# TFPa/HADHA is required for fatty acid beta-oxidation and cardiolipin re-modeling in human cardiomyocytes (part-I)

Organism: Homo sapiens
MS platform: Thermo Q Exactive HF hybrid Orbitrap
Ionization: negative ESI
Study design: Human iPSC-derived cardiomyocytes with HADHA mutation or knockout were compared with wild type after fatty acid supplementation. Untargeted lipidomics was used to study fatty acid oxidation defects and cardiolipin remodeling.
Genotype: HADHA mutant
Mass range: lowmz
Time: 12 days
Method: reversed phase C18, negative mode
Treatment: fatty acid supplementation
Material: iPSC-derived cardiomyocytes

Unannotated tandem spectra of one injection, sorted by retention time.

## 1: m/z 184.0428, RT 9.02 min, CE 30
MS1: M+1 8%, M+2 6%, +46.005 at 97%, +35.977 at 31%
76.969 5
94.979 4
166.032 12
182.027 1
184.043 100

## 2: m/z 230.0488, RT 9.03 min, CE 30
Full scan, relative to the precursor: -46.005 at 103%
73.572 71
184.043 88
220.760 100

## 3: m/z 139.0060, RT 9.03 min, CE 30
75.868 5
81.234 6
86.812 6
88.838 6
96.959 100
104.354 6
139.006 35

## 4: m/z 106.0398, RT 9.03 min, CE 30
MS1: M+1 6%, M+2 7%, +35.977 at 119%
79.029 5
101.572 4
106.040 100

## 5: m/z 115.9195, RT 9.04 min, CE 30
89.013 20
99.925 24
115.919 100

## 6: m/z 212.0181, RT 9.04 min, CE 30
92.049 29
136.043 19
141.000 28
146.096 47
148.112 100
156.011 21

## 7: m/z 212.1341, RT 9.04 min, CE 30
92.049 30
134.027 7
136.043 20
141.000 33
146.097 46
148.112 100
156.011 22
212.137 7

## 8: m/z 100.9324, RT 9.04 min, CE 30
99.925 53
100.932 100

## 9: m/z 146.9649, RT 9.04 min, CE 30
85.956 82
101.938 100
114.649 83

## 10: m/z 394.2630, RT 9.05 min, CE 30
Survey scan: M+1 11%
122.895 24
217.960 100
217.986 27

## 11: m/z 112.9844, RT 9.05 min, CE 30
88.078 90
98.407 100

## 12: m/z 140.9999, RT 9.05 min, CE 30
70.029 100

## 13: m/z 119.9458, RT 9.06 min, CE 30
70.093 96
95.080 92
98.113 100
99.100 94

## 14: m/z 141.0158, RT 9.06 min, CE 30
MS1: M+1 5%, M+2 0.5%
79.566 52
98.954 44
141.019 100

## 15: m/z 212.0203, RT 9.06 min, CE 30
92.049 28
136.043 23
141.000 31
146.096 48
148.112 100
156.012 21

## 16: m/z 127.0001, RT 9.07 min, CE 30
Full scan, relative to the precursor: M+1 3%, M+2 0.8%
70.241 100
94.920 75
102.193 69
114.437 67
120.912 88

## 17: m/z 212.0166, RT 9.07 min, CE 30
92.049 28
136.043 24
141.000 31
146.097 44
148.112 100
156.011 19
212.013 7

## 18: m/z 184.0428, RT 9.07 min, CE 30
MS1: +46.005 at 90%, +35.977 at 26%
76.969 4
78.985 1
94.979 3
157.051 1
166.032 12
182.027 1
184.043 100

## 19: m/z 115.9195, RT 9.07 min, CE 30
89.013 14
99.925 22
115.919 100

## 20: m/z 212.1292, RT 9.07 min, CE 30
92.049 24
136.043 21
141.001 29
146.096 43
148.112 100
156.011 21

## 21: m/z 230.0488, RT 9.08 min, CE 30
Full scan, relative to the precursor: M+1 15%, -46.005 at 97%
89.497 41
96.188 48
110.783 44
146.309 46
184.042 61
218.107 100

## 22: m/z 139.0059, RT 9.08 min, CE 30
74.524 6
85.314 6
96.959 100
121.379 6
139.006 39

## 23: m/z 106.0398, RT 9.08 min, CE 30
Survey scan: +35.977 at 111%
106.040 100

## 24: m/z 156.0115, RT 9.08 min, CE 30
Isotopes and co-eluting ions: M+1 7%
74.003 1
78.972 1
79.980 2
88.003 1
92.049 41
111.980 1
115.920 1
129.045 2
156.012 100

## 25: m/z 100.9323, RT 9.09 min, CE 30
99.925 55
100.932 100

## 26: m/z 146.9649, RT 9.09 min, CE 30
88.103 91
113.757 94
140.760 100

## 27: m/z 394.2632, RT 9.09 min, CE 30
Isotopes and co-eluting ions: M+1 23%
86.129 45
98.484 46
99.910 42
121.696 53
219.350 100
242.447 53

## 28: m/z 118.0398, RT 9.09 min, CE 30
91.029 27
100.925 32
103.012 17
107.080 15
118.038 100

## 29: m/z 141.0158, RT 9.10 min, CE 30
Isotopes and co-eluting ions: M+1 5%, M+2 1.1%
109.514 88
120.070 94
123.946 100

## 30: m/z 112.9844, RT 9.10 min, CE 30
82.127 91
109.828 100
